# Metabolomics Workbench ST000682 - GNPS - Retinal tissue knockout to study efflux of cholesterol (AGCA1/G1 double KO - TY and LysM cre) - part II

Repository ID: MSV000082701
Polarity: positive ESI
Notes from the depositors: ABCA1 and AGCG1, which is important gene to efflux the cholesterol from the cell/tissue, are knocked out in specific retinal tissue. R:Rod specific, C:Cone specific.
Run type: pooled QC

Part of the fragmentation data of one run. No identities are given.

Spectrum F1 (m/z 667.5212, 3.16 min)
#m/e | relative abundance
309.2084 | 5
323.2260 | 2
327.2198 | 15
341.2360 | 7
345.2279 | 5
359.2458 | 2
383.2469 | 4
597.4069 | 3
602.3574 | 39
607.4958 | 9
618.3315 | 31
638.3044 | 2
638.4224 | 14
665.3897 | 1
667.5192 | 100

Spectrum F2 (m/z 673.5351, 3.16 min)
#m/e | relative abundance
309.2110 | 2
327.2215 | 20
329.2426 | 75
341.2366 | 10
345.2312 | 9
359.2509 | 3
367.2825 | 13
383.2490 | 4
389.2651 | 4
602.3559 | 23
607.4949 | 7
618.3273 | 19
638.4320 | 7
667.5189 | 100
673.5366 | 52

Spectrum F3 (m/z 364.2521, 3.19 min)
#m/e | relative abundance
57.0724 | 5
71.0864 | 3
83.0879 | 3
85.1017 | 3
110.1087 | 3
123.1170 | 3
149.0228 | 85
150.0268 | 3
151.0983 | 7
205.0912 | 6
253.2553 | 13
254.2541 | 6
255.2625 | 21
273.2682 | 5
279.1558 | 6
323.2322 | 16
327.2888 | 7
328.2935 | 4
329.2980 | 100
341.0935 | 9
341.1618 | 7
341.2376 | 90
347.0937 | 3
347.1408 | 5
347.1882 | 5
347.2542 | 3
347.3086 | 67
359.2477 | 25

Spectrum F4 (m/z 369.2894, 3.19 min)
#m/e | relative abundance
149.0217 | 4
253.2509 | 1
254.2577 | 1
255.2581 | 3
273.2690 | 1
279.0905 | 1
279.1570 | 1
323.2315 | 2
327.2917 | 1
328.2884 | 1
329.2971 | 16
341.0988 | 1
341.1499 | 1
341.2364 | 20
341.3181 | 1
347.2369 | 1
347.3071 | 11
359.2472 | 6
364.2505 | 1
364.2870 | 1
364.3272 | 2
369.2888 | 100

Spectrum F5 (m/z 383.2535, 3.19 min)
#m/e | relative abundance
323.2269 | 11
329.2966 | 10
341.2372 | 56
347.3091 | 6
359.2480 | 17
369.2894 | 100
383.2565 | 31

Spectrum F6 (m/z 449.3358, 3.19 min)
#m/e | relative abundance
59.0626 | 36
104.9927 | 3
315.2288 | 2
323.2272 | 11
329.2989 | 11
341.2369 | 97
342.2384 | 2
347.3111 | 8
355.2450 | 4
359.2465 | 28
361.2783 | 3
364.3358 | 4
367.2827 | 30
369.2886 | 100
383.2565 | 44
383.3257 | 34
389.2629 | 6
449.3387 | 27

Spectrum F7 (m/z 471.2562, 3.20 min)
#m/e | relative abundance
59.0636 | 1
315.2267 | 1
323.2262 | 4
329.2989 | 2
341.2356 | 28
347.3045 | 2
355.2505 | 1
359.2487 | 7
361.2844 | 2
364.2558 | 1
364.3293 | 1
365.3322 | 1
367.2824 | 14
369.2885 | 25
381.2691 | 2
383.2545 | 11
383.3295 | 11
389.2538 | 1
389.2702 | 2
401.2610 | 1
407.2672 | 1
413.2793 | 1
432.3378 | 1
443.3042 | 1
449.2900 | 5
449.3420 | 12
449.3905 | 1
471.2575 | 100

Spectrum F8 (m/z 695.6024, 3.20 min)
#m/e | relative abundance
59.0629 | 2
341.2396 | 5
351.3099 | 40
367.2814 | 3
369.2849 | 5
383.2513 | 3
383.3224 | 3
449.3386 | 6
471.2583 | 48
545.3820 | 100
580.5394 | 8
695.6009 | 12

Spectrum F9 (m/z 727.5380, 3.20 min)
#m/e | relative abundance
309.2102 | 2
327.2202 | 8
341.2370 | 4
345.2314 | 2
351.3096 | 15
383.2484 | 5
443.2680 | 19
471.2572 | 9
545.3834 | 23
580.5417 | 3
607.5008 | 8
667.5212 | 100
695.3605 | 7
695.5084 | 2
695.6060 | 4
727.5431 | 12

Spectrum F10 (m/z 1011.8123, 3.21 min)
#m/e | relative abundance
327.2205 | 10
341.2351 | 3
345.2307 | 4
351.3085 | 3
383.2482 | 4
443.2685 | 14
471.2557 | 3
545.3822 | 7
607.4990 | 4
667.5198 | 100
695.3602 | 3
727.5406 | 13
1011.8139 | 53

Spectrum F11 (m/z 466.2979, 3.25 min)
#m/e | relative abundance
179.0177 | 4
253.2515 | 9
323.2274 | 5
324.2303 | 14
341.2381 | 40
342.2413 | 98
359.2465 | 13
360.2521 | 30
364.2482 | 5
365.2573 | 12
375.2374 | 4
382.2712 | 3
383.2587 | 13
384.2551 | 27
393.0749 | 7
401.2558 | 4
402.2636 | 5
405.2314 | 14
406.2349 | 100
423.2382 | 3
424.2466 | 24
425.2980 | 14
431.2649 | 46
447.2567 | 3
448.4017 | 3
449.2758 | 79
449.3517 | 3
449.3886 | 14

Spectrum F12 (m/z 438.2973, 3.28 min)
#m/e | relative abundance
113.0003 | 7
133.0841 | 4
147.0651 | 2
169.0253 | 100
239.1492 | 9
323.2229 | 9
323.3149 | 4
330.2495 | 11
341.2372 | 61
354.3523 | 4
355.2508 | 4
359.2491 | 18
364.2556 | 5
371.1953 | 18
371.2426 | 5
371.2621 | 3
371.2937 | 6
371.3141 | 9
371.3904 | 2
381.2663 | 3
383.2872 | 6
396.1382 | 2
397.2899 | 2
401.2901 | 3
403.3192 | 2
421.2726 | 78
421.3438 | 4
438.2941 | 28

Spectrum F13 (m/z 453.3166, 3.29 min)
#m/e | relative abundance
59.0635 | 3
133.0859 | 3
169.0252 | 49
239.1487 | 10
240.1498 | 3
253.2466 | 3
323.2230 | 4
330.2515 | 4
341.2374 | 23
354.3394 | 3
359.2573 | 7
364.2506 | 5
371.1667 | 4
371.2043 | 3
371.2204 | 3
371.2967 | 8
378.1339 | 3
383.2877 | 3
397.2904 | 4
403.3503 | 3
417.3786 | 4
421.2735 | 75
421.3473 | 7
438.1980 | 28
438.2510 | 5
438.3049 | 29
438.3689 | 18
453.3224 | 100

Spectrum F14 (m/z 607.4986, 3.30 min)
#m/e | relative abundance
59.0623 | 2
169.0252 | 5
239.1525 | 3
240.1593 | 2
301.1405 | 50
323.2273 | 4
329.2425 | 30
341.2385 | 20
359.2493 | 5
364.2579 | 2
371.1884 | 5
371.2847 | 2
371.3249 | 3
383.2854 | 4
421.2701 | 33
421.3458 | 3
436.3844 | 4
438.1974 | 12
438.2974 | 6
438.3214 | 4
438.3804 | 6
438.4108 | 2
453.1712 | 12
453.2099 | 3
453.2599 | 2
453.3167 | 100
453.3972 | 13
607.4980 | 12

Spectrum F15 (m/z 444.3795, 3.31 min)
#m/e | relative abundance
59.0626 | 100
133.1025 | 3
139.1124 | 2
141.1290 | 3
149.1296 | 2
153.1311 | 5
199.1746 | 2
219.1205 | 5
241.1393 | 4
247.2316 | 3
283.1098 | 6
283.1505 | 8
283.1671 | 4
283.1871 | 3
283.2112 | 7
283.2245 | 3
283.2695 | 2
283.2838 | 4
341.2470 | 5
342.2363 | 10
342.2555 | 5
362.3127 | 2
384.2539 | 5
384.2926 | 3
395.3251 | 5
409.3602 | 9
427.3348 | 7
427.3586 | 9

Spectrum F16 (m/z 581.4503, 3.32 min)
#m/e | relative abundance
59.0623 | 39
149.1288 | 6
203.1296 | 15
223.1103 | 6
224.1011 | 9
283.1682 | 11
283.2293 | 11
283.2606 | 9
301.1465 | 21
302.1471 | 42
303.1435 | 26
315.2592 | 7
341.2317 | 6
342.2407 | 45
342.2627 | 6
360.2491 | 13
363.2926 | 5
377.3423 | 10
381.2896 | 9
384.2720 | 5
409.3795 | 6
427.3144 | 7
427.3454 | 11
427.3805 | 8
444.2574 | 52
444.3257 | 20
444.3813 | 100
521.2066 | 6

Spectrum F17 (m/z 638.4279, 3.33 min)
#m/e | relative abundance
59.0621 | 4
165.0291 | 2
203.1445 | 2
219.1743 | 100
297.1247 | 2
303.1500 | 3
353.1884 | 4
354.1953 | 4
444.3726 | 4
526.2196 | 2
580.3730 | 5
581.2644 | 3
581.2893 | 2
581.4509 | 5
582.2796 | 14
597.3218 | 6
597.4039 | 64
638.4211 | 7

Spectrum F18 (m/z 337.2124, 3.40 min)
#m/e | relative abundance
59.0631 | 100
149.0236 | 16
205.0863 | 3
284.2962 | 54
313.1423 | 3
313.2454 | 2

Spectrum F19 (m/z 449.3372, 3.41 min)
#m/e | relative abundance
59.0633 | 100
149.0238 | 8
279.1627 | 3
385.3342 | 20
391.2879 | 9
403.3477 | 4
425.3240 | 82
449.3427 | 33

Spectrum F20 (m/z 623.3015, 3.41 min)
#m/e | relative abundance
59.0626 | 25
149.0238 | 4
279.1634 | 3
311.2948 | 3
385.3342 | 19
391.2829 | 13
403.3394 | 6
425.2646 | 2
425.3217 | 100
449.3400 | 70
478.2464 | 3
478.3897 | 75
623.3046 | 37

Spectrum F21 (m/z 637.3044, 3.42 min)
#m/e | relative abundance
133.1031 | 2
147.1130 | 2
165.0308 | 4
353.1871 | 6
385.3170 | 5
385.3392 | 16
391.2859 | 15
403.3412 | 5
403.3602 | 3
403.4044 | 2
425.3255 | 100
449.3385 | 77
449.4109 | 3
478.2015 | 3
478.3479 | 2
478.3952 | 75
499.2027 | 2
525.2203 | 2
581.2457 | 16
581.2681 | 5
623.2981 | 87
623.4036 | 8
623.4303 | 2
623.4562 | 4
623.4941 | 5

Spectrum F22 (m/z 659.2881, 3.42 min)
#m/e | relative abundance
133.0900 | 3
337.0304 | 2
353.1904 | 4
385.3278 | 4
385.3543 | 2
391.2856 | 6
393.0946 | 3
403.3387 | 2
425.3255 | 33
449.3393 | 19
478.3950 | 28
581.2424 | 6
581.2813 | 7
623.3001 | 29
637.3104 | 100
637.4445 | 5
637.5508 | 3
659.2938 | 82

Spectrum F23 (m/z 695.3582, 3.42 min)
#m/e | relative abundance
59.0637 | 27
353.1975 | 3
385.3377 | 5
391.2808 | 3
403.3448 | 4
425.3281 | 25
449.3370 | 15
478.3900 | 19
580.5266 | 7
581.2589 | 9
581.2955 | 2
623.2944 | 17
623.4839 | 3
637.3146 | 91
637.4649 | 4
657.2142 | 2
659.2909 | 100
659.4395 | 3
659.4839 | 4
659.5506 | 2
677.2944 | 3

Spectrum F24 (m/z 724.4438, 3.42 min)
#m/e | relative abundance
88.1131 | 6
425.3259 | 5
449.3411 | 6
478.3935 | 6
580.5354 | 8
581.2781 | 2
623.3004 | 7
637.3227 | 27
659.2988 | 38
677.3046 | 3
695.3707 | 100
724.4377 | 53

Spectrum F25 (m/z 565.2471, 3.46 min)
#m/e | relative abundance
159.0646 | 8
223.0457 | 4
279.1185 | 7
281.1628 | 4
301.1527 | 4
327.2023 | 11
381.3008 | 22
411.9558 | 3
413.2664 | 100
441.3203 | 9
463.2744 | 10
500.3746 | 3
503.2117 | 6
509.1870 | 13
512.4221 | 10
514.4221 | 3
518.3708 | 15
523.1849 | 3
523.2468 | 5
523.3104 | 5
523.3329 | 7
523.3607 | 10
523.4102 | 5
559.3777 | 16
559.4039 | 9
559.4425 | 3
559.4702 | 9
565.2429 | 22

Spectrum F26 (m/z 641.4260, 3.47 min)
#m/e | relative abundance
59.0637 | 2
215.1429 | 3
219.1748 | 9
223.0524 | 9
279.1172 | 10
301.1445 | 4
381.2992 | 3
397.0529 | 2
413.2683 | 19
453.1288 | 10
509.1819 | 33
512.4117 | 2
518.3907 | 2
523.3170 | 6
559.3850 | 5
565.2486 | 100
582.2715 | 15
582.4832 | 4
582.5077 | 2
582.5350 | 3

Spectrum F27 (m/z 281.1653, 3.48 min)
#m/e | relative abundance
121.0270 | 6
122.0311 | 6
123.0343 | 7
149.0229 | 68
150.0254 | 78
151.0283 | 100
177.0141 | 2
206.0883 | 7
207.0933 | 13
239.1519 | 3
261.1054 | 5
261.1364 | 5
281.1616 | 8

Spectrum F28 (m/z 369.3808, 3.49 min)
#m/e | relative abundance
59.0610 | 3
274.9709 | 2
292.9860 | 4
301.1410 | 100
324.3264 | 9
338.2075 | 2
338.2276 | 4
338.3469 | 5
341.0919 | 8
358.3690 | 43
369.3810 | 12

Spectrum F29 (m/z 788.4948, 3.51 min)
#m/e | relative abundance
59.0617 | 4
133.0647 | 3
243.1035 | 3
263.1320 | 5
301.1376 | 11
301.1571 | 4
307.1140 | 6
358.3650 | 6
358.3835 | 2
363.1715 | 2
369.3789 | 3
369.3958 | 3
383.2320 | 3
383.2971 | 3
383.3329 | 15
383.3723 | 4
397.1900 | 6
397.2060 | 3
397.2973 | 3
411.1819 | 8
419.2324 | 4
492.3459 | 4
492.4146 | 6
531.2775 | 100
531.3835 | 3
618.3642 | 16
618.3911 | 9
618.4298 | 4

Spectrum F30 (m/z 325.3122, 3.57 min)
#m/e | relative abundance
59.0666 | 3
83.0875 | 3
88.1136 | 4
121.1048 | 4
127.0890 | 2
135.1216 | 4
143.1132 | 3
143.1552 | 21
149.0228 | 64
150.0246 | 4
151.1504 | 3
167.1473 | 3
205.0793 | 8
205.0916 | 6
275.2716 | 18
293.1885 | 7
293.2010 | 4
293.2818 | 15
308.1841 | 3
310.2469 | 8
310.3139 | 100
310.3502 | 4
313.1394 | 12
313.1588 | 12
313.2719 | 5
313.3032 | 5
313.3169 | 7
325.3136 | 16

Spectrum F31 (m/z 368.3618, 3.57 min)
#m/e | relative abundance
59.0636 | 49
88.1130 | 19
88.1249 | 7
89.1175 | 18
101.0570 | 15
123.1219 | 8
149.0241 | 28
186.0834 | 6
205.0864 | 18
275.2749 | 26
279.1028 | 21
293.1838 | 25
293.2834 | 26
310.3114 | 100
313.1408 | 22
325.2314 | 11
325.2672 | 8
325.2896 | 17
325.3163 | 18
337.1038 | 8
337.2074 | 52
337.2325 | 13
337.2744 | 19
337.3085 | 8
337.3535 | 10
351.2411 | 43
351.3339 | 6
368.3667 | 8

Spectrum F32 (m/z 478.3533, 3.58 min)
#m/e | relative abundance
88.1131 | 100
149.0239 | 30
167.0330 | 3
279.1617 | 3
391.2830 | 17
449.3421 | 30

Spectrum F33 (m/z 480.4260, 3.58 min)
#m/e | relative abundance
88.1132 | 18
89.1162 | 9
149.0244 | 42
167.0330 | 5
167.9940 | 7
209.0815 | 3
279.1576 | 5
311.2940 | 6
391.2857 | 38
449.3389 | 84
449.4099 | 3
463.3976 | 4
463.4169 | 4
478.3177 | 4
478.3957 | 100
480.4203 | 6

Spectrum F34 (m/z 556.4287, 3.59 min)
#m/e | relative abundance
59.0633 | 2
133.0633 | 3
133.0876 | 8
149.0239 | 21
167.0360 | 3
167.9917 | 9
168.0009 | 3
177.0921 | 17
179.1043 | 3
239.1581 | 5
279.1587 | 10
311.2998 | 3
371.2148 | 6
391.2858 | 45
413.2824 | 4
449.3407 | 94
449.3862 | 2
463.2738 | 3
463.3777 | 2
463.3963 | 10
478.3247 | 4
478.3917 | 100
480.2531 | 10
480.2919 | 6
480.3859 | 5
480.4236 | 22
539.4160 | 3
556.4345 | 43

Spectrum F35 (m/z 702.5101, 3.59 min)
#m/e | relative abundance
177.0909 | 8
301.1420 | 32
391.2915 | 8
413.2678 | 100
449.3442 | 8
449.3664 | 3
478.3929 | 13
556.4261 | 10
685.4860 | 2
691.4214 | 22
702.5173 | 13

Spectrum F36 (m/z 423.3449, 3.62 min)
#m/e | relative abundance
149.0228 | 2
150.0333 | 1
151.0310 | 4
152.0361 | 1
195.1157 | 2
213.1843 | 6
239.2412 | 3
298.3099 | 48
325.3145 | 4
339.3289 | 3
343.2899 | 3
357.3000 | 4
365.1356 | 2
365.2590 | 2
365.3383 | 24
374.3590 | 1
377.3306 | 2
383.3516 | 21
394.2374 | 1
394.2923 | 2
394.3023 | 4
394.3460 | 5
401.2060 | 3
401.2449 | 2
401.2859 | 1
401.3491 | 10
401.3798 | 2
423.3399 | 100

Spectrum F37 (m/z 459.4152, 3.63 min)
#m/e | relative abundance
59.0628 | 27
69.0449 | 5
88.1122 | 5
149.0238 | 17
195.1242 | 5
298.3104 | 29
301.1400 | 19
343.2871 | 5
365.3706 | 5
377.1204 | 5
383.3581 | 16
391.2817 | 12
394.2878 | 6
395.1321 | 9
412.3629 | 5
419.3771 | 64
423.3452 | 100
429.2396 | 78
429.3076 | 8
429.3301 | 9
429.3658 | 6
436.2509 | 6
436.2744 | 5
436.3126 | 9
436.3479 | 42
436.3837 | 10
436.4033 | 15
459.4202 | 7

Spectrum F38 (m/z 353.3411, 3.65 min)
#m/e | relative abundance
59.0631 | 14
74.0966 | 30
75.1026 | 4
121.1071 | 7
123.1133 | 10
125.1019 | 7
127.0801 | 3
135.1146 | 5
137.0938 | 5
137.1286 | 5
139.0733 | 2
152.0585 | 5
167.0848 | 13
173.1197 | 3
209.0750 | 6
265.0551 | 13
335.3503 | 4
336.3047 | 30
341.0812 | 11
341.1003 | 85
341.2523 | 4
341.2667 | 11
341.2922 | 40
341.3085 | 100

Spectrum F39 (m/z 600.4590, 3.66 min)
#m/e | relative abundance
133.0855 | 3
289.0931 | 5
327.1888 | 5
341.2387 | 8
345.1688 | 5
353.2585 | 3
355.2444 | 4
359.2455 | 2
381.3000 | 100
381.3642 | 3
397.2766 | 4
399.1972 | 2
399.2534 | 8
399.3253 | 7
399.3476 | 2
401.2172 | 6
453.3763 | 2
457.2835 | 17
457.3057 | 3
457.3194 | 9
457.3736 | 3
534.2953 | 2
534.3279 | 3
534.3856 | 9
534.4171 | 3
534.4878 | 2
565.4697 | 2
600.4517 | 26

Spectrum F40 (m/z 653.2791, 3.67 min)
#m/e | relative abundance
133.0936 | 3
329.0967 | 6
337.2203 | 3
341.2423 | 8
341.3126 | 4
353.2532 | 3
355.2522 | 4
375.3293 | 3
381.2993 | 77
397.2744 | 3
399.2169 | 3
399.2753 | 3
399.3354 | 5
401.2171 | 3
425.3242 | 6
453.3653 | 6
457.2915 | 14
524.2170 | 5
534.3883 | 9
534.4715 | 3
541.1567 | 3
580.2637 | 4
583.4037 | 3
597.2188 | 25
600.4317 | 9
600.4664 | 26
636.3304 | 34
653.2833 | 100

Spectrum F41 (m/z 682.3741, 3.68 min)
#m/e | relative abundance
541.1598 | 11
597.2160 | 30
653.2863 | 100
670.3115 | 16

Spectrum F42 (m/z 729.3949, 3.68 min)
#m/e | relative abundance
541.1633 | 9
597.2227 | 26
653.2820 | 100
653.3757 | 2
665.3442 | 4
670.3138 | 16
682.3765 | 2
729.3980 | 8

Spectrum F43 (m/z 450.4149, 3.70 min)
#m/e | relative abundance
59.0629 | 100
60.0667 | 11
60.0830 | 6
133.0862 | 2
151.0952 | 5
151.1484 | 4
175.1409 | 2
292.9855 | 2
341.0950 | 7
341.3117 | 5
342.0934 | 5
347.3188 | 20
358.3685 | 26
359.2172 | 7
359.2918 | 3
359.3181 | 3
359.3662 | 6
359.3805 | 4
395.2616 | 6
395.3868 | 32
412.2926 | 8
412.4128 | 4
433.3783 | 3

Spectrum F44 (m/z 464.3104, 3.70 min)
#m/e | relative abundance
74.0986 | 37
137.1351 | 5
149.0230 | 6
151.0969 | 10
181.0279 | 3
285.2788 | 3
292.9806 | 5
340.3586 | 3
341.0933 | 15
341.3039 | 9
347.3194 | 42
358.3190 | 8
358.3691 | 56
359.1826 | 6
359.1998 | 8
359.3076 | 6
359.3777 | 15
395.2692 | 10
395.3896 | 50
412.2887 | 9
412.3215 | 6
412.4190 | 8
433.1567 | 5
433.3961 | 13
447.2855 | 18
450.3480 | 100
450.3893 | 3
450.4119 | 13

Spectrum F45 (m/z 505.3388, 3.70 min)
#m/e | relative abundance
59.0644 | 22
133.0659 | 5
133.0847 | 6
134.0672 | 7
149.0217 | 6
301.1426 | 7
341.0959 | 21
342.1140 | 5
347.3143 | 50
358.3063 | 5
358.3644 | 55
359.3691 | 18
395.2622 | 8
395.3874 | 58
412.2944 | 13
412.3434 | 5
412.3919 | 6
433.3875 | 15
447.2963 | 28
450.3453 | 100
450.3895 | 11
450.4265 | 8
464.3191 | 15
464.3528 | 7
464.3862 | 21
464.4228 | 5
470.3512 | 5
505.3460 | 63

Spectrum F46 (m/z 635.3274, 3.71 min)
#m/e | relative abundance
163.1110 | 5
215.1473 | 2
219.1746 | 8
223.0502 | 1
241.1951 | 2
271.2014 | 1
279.1123 | 3
335.1810 | 2
341.0926 | 2
341.3066 | 1
347.3197 | 4
358.3696 | 8
361.0964 | 3
395.3857 | 4
395.4026 | 2
433.3853 | 1
447.2858 | 3
450.3406 | 10
464.3233 | 1
464.3708 | 3
467.1400 | 7
505.3409 | 9
505.4159 | 3
505.4486 | 2
523.2012 | 15
579.2663 | 24
633.3010 | 1
635.3264 | 100

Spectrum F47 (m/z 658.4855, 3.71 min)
#m/e | relative abundance
163.1119 | 2
177.0909 | 11
219.1762 | 6
361.0935 | 4
395.3864 | 3
447.2839 | 2
450.3394 | 4
467.1397 | 8
505.3478 | 4
523.2011 | 20
579.2666 | 23
635.3258 | 100
635.4155 | 3
635.4781 | 2
658.4891 | 30

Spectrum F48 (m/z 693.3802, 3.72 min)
#m/e | relative abundance
59.0638 | 11
177.0911 | 13
219.1729 | 2
279.1198 | 2
301.1397 | 4
302.1451 | 5
303.1401 | 2
361.0911 | 2
395.3901 | 2
413.2728 | 4
414.2698 | 9
415.2759 | 11
450.3435 | 2
450.4241 | 2
459.2635 | 3
464.3799 | 2
464.4214 | 2
467.1336 | 6
505.3423 | 2
523.2006 | 15
579.2638 | 23
635.3267 | 73
635.4495 | 3
635.5000 | 2
658.3099 | 40
658.4943 | 56
693.3765 | 100

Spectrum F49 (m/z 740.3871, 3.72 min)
#m/e | relative abundance
301.1429 | 4
302.1400 | 4
413.2685 | 8
414.2737 | 12
415.2756 | 11
467.1501 | 2
523.2051 | 4
579.2593 | 8
635.3256 | 31
658.3127 | 20
658.4901 | 20
693.3800 | 100
693.5229 | 3

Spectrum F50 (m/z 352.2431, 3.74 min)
#m/e | relative abundance
57.0370 | 3
59.0515 | 9
59.0601 | 2
59.0667 | 2
59.0738 | 3
74.0979 | 100
87.0429 | 9
101.0593 | 9
115.0781 | 13
127.0892 | 3
130.0772 | 6
137.0961 | 3
147.1208 | 6
164.1104 | 7
173.0786 | 3
175.1365 | 3
179.1076 | 21
218.1215 | 6
219.0679 | 12
235.1728 | 81
279.0944 | 15
320.3022 | 23
337.1094 | 2
337.1224 | 5
337.2083 | 76
337.2968 | 10
337.3333 | 80
352.2451 | 24

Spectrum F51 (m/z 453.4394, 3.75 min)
#m/e | relative abundance
59.0624 | 76
151.1487 | 15
177.1267 | 12
235.1680 | 33
239.1490 | 34
240.1591 | 13
320.3062 | 19
337.2164 | 22
337.3293 | 45
363.3323 | 27
364.3273 | 12
377.3442 | 15
378.3450 | 16
379.2311 | 24
379.3250 | 13
395.2243 | 31
395.2563 | 12
395.3020 | 86
395.3526 | 17
395.3916 | 100
396.2218 | 25
396.2397 | 35
396.2642 | 92
396.2939 | 29
396.3384 | 12
396.3560 | 12
396.3739 | 19
396.3934 | 32
